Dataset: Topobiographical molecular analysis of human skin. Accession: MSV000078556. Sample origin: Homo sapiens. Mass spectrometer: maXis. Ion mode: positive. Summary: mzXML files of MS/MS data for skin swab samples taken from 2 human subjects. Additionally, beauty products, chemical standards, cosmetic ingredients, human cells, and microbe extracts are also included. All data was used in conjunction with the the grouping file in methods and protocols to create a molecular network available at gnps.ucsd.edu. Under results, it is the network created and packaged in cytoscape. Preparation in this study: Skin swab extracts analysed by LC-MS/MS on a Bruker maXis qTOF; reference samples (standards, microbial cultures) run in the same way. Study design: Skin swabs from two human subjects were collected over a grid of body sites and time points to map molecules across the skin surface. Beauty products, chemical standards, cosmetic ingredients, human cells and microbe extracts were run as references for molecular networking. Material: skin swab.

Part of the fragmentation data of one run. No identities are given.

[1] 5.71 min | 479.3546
109.1041:10 114.0999:5 128.0626:5 135.0745:6 135.1161:5 137.1319:5 172.1145:5 183.0689:5 204.1124:8 209.1882:5 235.1150:6 243.1762:5 245.0735:5 252.1904:5 260.1967:7 264.2112:7 285.1506:5 296.1358:5 296.2961:92 297.2965:26 297.9622:5 298.3031:10 342.7507:5 367.0476:5 393.2521:5 447.0674:5 462.3204:8 479.3505:100

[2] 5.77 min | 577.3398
147.0750:9 191.0685:10 261.1115:9 261.1472:10 275.1239:44 275.1630:9 276.1197:12 291.1890:13 292.1954:9 293.2084:18 295.2243:16 301.1741:11 303.1714:9 305.2035:17 307.0936:17 307.2231:21 309.1729:10 309.2042:16 311.1865:9 321.1642:11 329.1621:11 345.1999:15 361.1984:10 377.1903:9 539.3349:10 563.4116:12 575.3269:11 577.3324:100

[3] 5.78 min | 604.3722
95.0477:8 99.0432:5 101.0595:5 107.0882:5 113.0588:5 118.0756:5 119.0866:5 121.1086:5 125.0939:11 136.0816:5 142.0950:4 143.1088:5 149.0936:5 159.1003:6 189.1689:5 190.1299:5 193.1215:7 235.1353:7 243.1602:9 259.1550:15 270.1682:5 275.1274:14 331.1848:7 344.1673:5 541.2207:6 587.3339:5 602.3586:6 604.3708:100

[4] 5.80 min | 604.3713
107.0841:9 109.0649:14 114.1042:9 125.0950:23 128.0604:11 137.0714:9 139.0711:9 141.0712:8 171.0546:10 187.1072:9 191.1483:9 193.1270:13 227.1403:10 243.1671:19 259.1422:16 266.1766:9 311.2338:10 317.1932:10 318.2230:13 319.2240:13 335.2236:9 347.1672:9 418.2487:9 458.2726:9 460.7701:9 569.3394:14 587.3386:9 604.3694:100

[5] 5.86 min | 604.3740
95.0469:10 105.0723:9 107.0854:10 109.0641:10 121.0648:9 125.0958:9 147.1209:9 153.0942:15 154.0739:10 165.0931:12 179.0907:9 195.0576:9 196.9866:9 217.1224:11 218.1299:9 237.1437:9 239.1533:9 259.1541:26 261.1599:10 275.1167:17 279.2198:9 283.1905:9 310.2053:9 319.2177:12 321.2285:10 324.1893:10 602.3598:13 604.3696:100

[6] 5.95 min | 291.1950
104.0648:7 109.1025:5 121.0642:4 121.1034:4 123.0834:6 143.1063:6 149.1335:11 153.1263:11 161.0612:4 169.1512:5 177.1721:5 179.1773:5 185.1537:16 197.1958:5 199.1698:6 203.1761:8 218.1092:5 219.2111:9 220.2166:10 227.1985:4 237.2191:18 255.2316:15 256.2325:7 257.1971:5 271.2273:6 272.1421:5 275.1942:7 291.1923:100

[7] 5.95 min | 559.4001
107.0850:16 108.0903:9 125.0988:9 127.1152:12 133.1015:14 152.0764:9 183.0957:9 195.1385:10 226.0223:9 234.1556:9 291.1221:11 291.1928:100 292.1931:23 293.2093:21 294.2126:12 303.1598:14 307.1503:10 319.1878:12 345.2041:33 346.2036:9 361.1885:13 368.1873:9 420.2442:11 453.1792:10 498.5180:10 505.3434:12 523.3788:10 557.3452:12

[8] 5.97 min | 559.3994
107.0841:2 133.0970:3 135.1161:3 137.0923:2 143.1069:3 193.1230:2 193.1546:2 227.1628:3 233.0795:2 243.1583:3 244.1630:3 259.1269:3 265.1331:3 291.1935:100 292.1985:17 293.2121:7 293.2723:2 294.2147:5 303.1912:3 309.1968:3 335.1484:2 345.2052:7 402.2291:3 403.2408:4 419.2384:2 445.2589:3 556.3856:4 557.3033:3

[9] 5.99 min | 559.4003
91.0619:5 121.1019:5 127.0768:10 133.0235:5 137.0969:5 143.1050:7 159.1092:5 163.1141:5 173.1359:5 191.1015:6 209.1524:8 213.1694:5 219.0999:5 227.1649:8 243.1602:7 260.1389:5 275.1664:6 291.1923:100 292.1971:36 317.1764:5 319.1951:7 329.2132:7 345.1989:10 522.3497:8 539.3547:8 552.8591:8 556.3928:7 557.3815:10

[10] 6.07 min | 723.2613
120.9138:6 121.0647:6 131.0883:6 134.0918:6 155.1095:7 163.0783:10 202.1684:6 239.1561:6 241.0723:8 271.0804:6 273.1433:6 297.1388:7 325.1454:6 346.0489:6 365.1377:15 367.1693:6 373.2055:6 373.2592:6 378.2361:6 380.1316:6 381.1083:100 382.1126:22 382.2899:8 383.1133:11 385.2326:6 427.1098:7 705.5137:6 721.4673:8

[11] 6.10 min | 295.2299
95.0847:12 107.0869:8 109.1031:15 113.0990:9 117.0703:10 123.1180:10 125.0929:8 133.1001:9 135.1168:15 147.1158:7 151.0743:8 151.1125:64 152.1160:7 161.1314:12 163.1453:12 175.1470:10 179.1441:12 207.1374:8 231.2117:18 249.2213:10 257.2489:18 259.2065:19 261.2225:9 275.2587:10 277.2159:100 278.2199:26 279.2233:12 295.2274:12

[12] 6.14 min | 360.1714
91.0467:1 105.0336:35 106.0365:8 106.0509:2 123.0415:2 137.0968:1 139.1157:2 139.9963:1 147.0773:1 148.0627:1 163.0755:100 164.0773:13 165.0817:2 181.1130:1 184.0142:1 205.1162:1 209.1277:1 209.1996:1 218.2031:1 220.2165:1 233.1496:1 254.1008:1 255.1668:2 259.2449:1 304.1610:1 327.2491:2 332.2571:2 357.7671:1

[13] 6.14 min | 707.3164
105.0752:4 163.0746:4 165.0750:4 227.1955:4 229.1385:3 239.1100:4 256.9675:4 261.1049:4 283.1467:3 289.0045:4 291.1917:4 343.1776:4 345.1915:4 361.2276:4 365.1356:100 365.3126:4 366.1397:44 367.1399:6 378.1535:4 385.2461:4 388.2489:5 419.2477:4 437.2302:11 453.1029:4 479.6736:4 506.2897:4 703.4610:4 705.4055:6

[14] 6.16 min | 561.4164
95.0838:12 212.0735:10 219.0967:11 223.0639:11 227.1296:11 251.0927:14 269.1493:12 271.2081:11 291.1945:29 292.1903:14 293.2101:100 294.2123:13 301.1885:10 311.1458:15 313.2148:11 329.2171:16 343.2249:16 345.2032:39 345.2543:10 357.2183:11 371.2233:14 385.2305:13 387.2245:11 401.2125:11 429.2547:12 429.2971:10 450.2001:10 559.3143:17

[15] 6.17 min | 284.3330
93.0725:3 97.0657:3 109.1007:5 111.1188:6 135.1178:8 137.1335:4 139.1076:5 149.1182:3 150.1335:3 161.1268:4 167.1377:3 169.1227:4 179.1426:3 193.1583:6 197.1537:8 219.2105:4 221.2267:4 224.1223:3 230.1961:3 231.2057:7 233.2224:3 237.2211:20 238.2231:6 249.2191:9 265.2138:3 267.2303:15 268.2327:5 284.3297:100

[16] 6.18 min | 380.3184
101.0247:6 105.0731:6 107.0783:7 109.1022:10 113.9609:6 120.0845:5 137.0611:7 143.1068:5 155.0922:6 159.1217:7 161.1305:6 167.0735:5 232.0701:7 241.1341:6 244.1536:6 254.1071:12 280.2580:8 286.0916:6 297.2369:13 298.2398:40 299.2387:5 328.2286:6 338.2380:7 345.2474:6 355.1657:7 359.1536:7 362.3087:8 380.3132:100

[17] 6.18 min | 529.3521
123.0856:9 125.0993:15 133.0948:6 135.1183:6 143.1078:7 157.0967:6 159.1091:6 163.1673:8 193.0660:6 213.8811:6 231.1654:6 233.0797:6 249.1588:8 259.1328:7 263.2037:6 287.1900:6 355.2444:7 373.1632:6 387.2487:14 413.2601:10 415.2875:20 429.2848:10 453.3032:6 471.3361:10 473.3315:6 492.2651:7 527.3314:34 529.3474:100

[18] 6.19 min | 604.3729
95.0509:6 97.0696:6 107.0449:6 118.0884:8 122.1060:6 125.0654:6 128.0446:5 143.1116:5 183.1360:6 184.0358:5 205.0735:5 279.1530:5 279.2361:6 287.1620:7 293.2108:11 307.2253:8 308.2250:10 313.1464:7 314.2326:6 317.2157:5 318.2065:5 321.2432:8 335.1245:9 336.1330:9 406.2300:5 407.3127:6 602.3695:8 604.3692:100

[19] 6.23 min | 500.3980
101.0607:4 103.0390:4 113.0594:4 119.0822:4 121.0638:4 121.1412:4 132.0964:5 140.0692:5 144.0967:4 162.1116:6 167.0041:4 205.1247:4 207.1543:4 236.1485:39 240.0979:4 250.1327:4 259.1452:4 259.1695:5 265.1070:5 298.1696:4 303.1932:6 316.1696:4 341.1989:4 389.2681:4 482.3851:10 483.3637:5 497.3598:4 500.3941:100

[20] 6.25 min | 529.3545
121.0625:6 128.1165:6 143.1040:7 166.0932:7 171.1116:5 187.1124:5 203.1561:6 217.1217:6 308.2104:6 309.2269:6 329.2038:7 345.1951:7 371.2623:8 387.2516:7 399.2715:6 413.2647:18 414.2633:9 415.2742:9 427.2496:8 427.2832:7 455.3464:6 457.2958:9 467.3438:7 470.2982:6 471.3042:11 513.3149:7 527.3318:39 529.3499:100

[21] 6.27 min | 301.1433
107.0819:6 109.1014:6 111.1125:5 123.1187:6 127.1082:5 137.0945:5 169.1564:5 208.0911:6 223.0272:5 223.2061:5 226.0492:5 229.0019:6 247.0107:10 248.2090:5 257.2459:7 259.2450:6 265.0181:5 267.0022:10 267.2278:13 268.9848:7 275.1448:6 276.2739:5 281.0529:12 282.0438:10 283.1300:5 285.2364:9 299.0627:23 301.1408:100

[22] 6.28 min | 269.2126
95.0837:14 97.0647:25 109.1011:17 113.0597:68 119.0851:14 121.1003:17 123.1193:19 125.0600:100 131.0878:17 133.1002:17 137.0953:25 137.1321:21 139.0750:14 153.0926:25 154.1281:14 175.1472:16 191.1799:16 207.2132:33 215.1796:21 216.1836:16 217.1899:14 223.2046:21 229.2149:13 233.1900:27 235.2047:37 251.2007:73 252.2034:18 267.1508:28

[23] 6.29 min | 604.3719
93.0707:9 101.0588:8 111.0434:9 141.0876:8 143.1069:8 165.1262:7 207.0428:6 217.0886:7 221.1381:8 245.0648:7 265.0909:6 302.2398:7 305.2082:12 309.2426:7 319.2278:10 321.1820:7 321.2308:11 321.2568:10 325.1671:12 333.2365:7 335.2211:11 341.2065:7 394.2068:7 504.2789:7 506.2986:11 585.3899:8 601.5410:7 604.3669:100

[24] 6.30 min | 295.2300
109.0980:16 119.0844:12 121.0604:8 123.0777:14 123.1232:7 125.0958:7 130.0774:8 130.9973:12 135.1115:7 137.1281:7 149.0914:7 155.1412:18 169.1254:8 173.1474:7 175.1474:15 193.1602:28 195.1449:8 197.1527:43 198.1556:20 203.1818:7 215.1158:9 225.1475:7 257.2455:30 260.2115:10 277.2147:100 279.2273:14 280.2271:12 295.2260:17

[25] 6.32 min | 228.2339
101.0627:6 102.0887:5 105.0732:5 109.1035:5 111.0810:5 116.1027:6 117.1118:6 121.1019:5 125.0944:5 133.1007:5 142.9665:5 143.9905:5 145.1008:5 148.0990:6 149.1024:7 163.9451:5 173.1253:5 181.9472:5 182.9558:5 184.9918:6 185.0973:8 186.9530:11 187.9524:4 191.1765:5 195.1102:6 209.1597:5 220.0602:6 228.2316:100

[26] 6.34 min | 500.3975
93.0668:7 109.0993:8 130.0750:8 135.1114:8 153.0956:8 154.9313:7 172.0935:7 177.0529:7 177.0900:7 184.0357:7 189.1249:7 236.1511:37 245.1269:8 306.9098:7 310.8267:8 321.1763:7 326.2397:7 345.2431:7 365.2859:8 387.2075:8 410.2792:7 430.7607:8 457.1704:8 463.3018:7 469.3187:9 483.3183:8 486.3369:7 500.3911:100

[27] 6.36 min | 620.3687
97.0651:6 105.0690:6 127.0677:6 135.1229:6 137.0945:6 143.1067:6 149.0999:8 205.1246:6 224.1698:6 233.1191:6 258.9664:6 265.0907:6 267.1924:6 323.2623:6 339.1702:9 345.2246:5 347.1889:7 351.1715:6 370.2882:6 394.9766:7 473.2679:6 514.6625:6 522.2908:7 523.2847:10 602.3403:6 617.3821:6 617.4198:6 620.3652:100

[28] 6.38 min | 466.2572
97.0657:3 101.0547:4 130.8699:3 134.9889:4 137.1341:3 139.1108:4 143.1068:3 167.1069:4 180.1110:3 187.9074:4 205.1589:3 217.1910:3 240.1595:4 276.1845:3 279.2028:4 284.1746:3 285.1306:4 309.2164:3 312.2234:3 385.2915:100 386.2950:27 387.2996:11 403.1722:5 423.1689:4 428.3517:4 463.2974:4 463.3295:4 464.3015:5

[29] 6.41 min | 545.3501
128.1144:6 145.1045:8 245.1396:8 264.9259:6 275.1186:6 279.1964:6 283.1569:8 291.2058:6 303.1871:11 313.2784:6 326.2148:6 329.2113:13 335.1764:7 342.2197:8 343.2228:30 344.2222:20 357.2350:6 369.2351:9 371.2136:6 379.2038:8 387.2549:10 413.2774:10 414.2639:7 449.5089:7 524.4061:6 529.3809:10 543.3292:11 545.3434:100

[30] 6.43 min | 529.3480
97.0226:6 148.1159:5 163.1165:5 211.1653:6 217.1158:6 221.1528:6 227.1262:6 231.1291:6 247.1324:6 247.2045:7 265.2559:6 313.2113:8 358.2448:9 371.2594:8 403.2433:9 413.2614:12 414.2647:10 415.2697:13 445.3117:8 445.3494:6 451.2765:6 451.3610:6 471.3065:15 473.3288:7 527.0406:6 527.2753:5 527.3384:26 529.3499:100
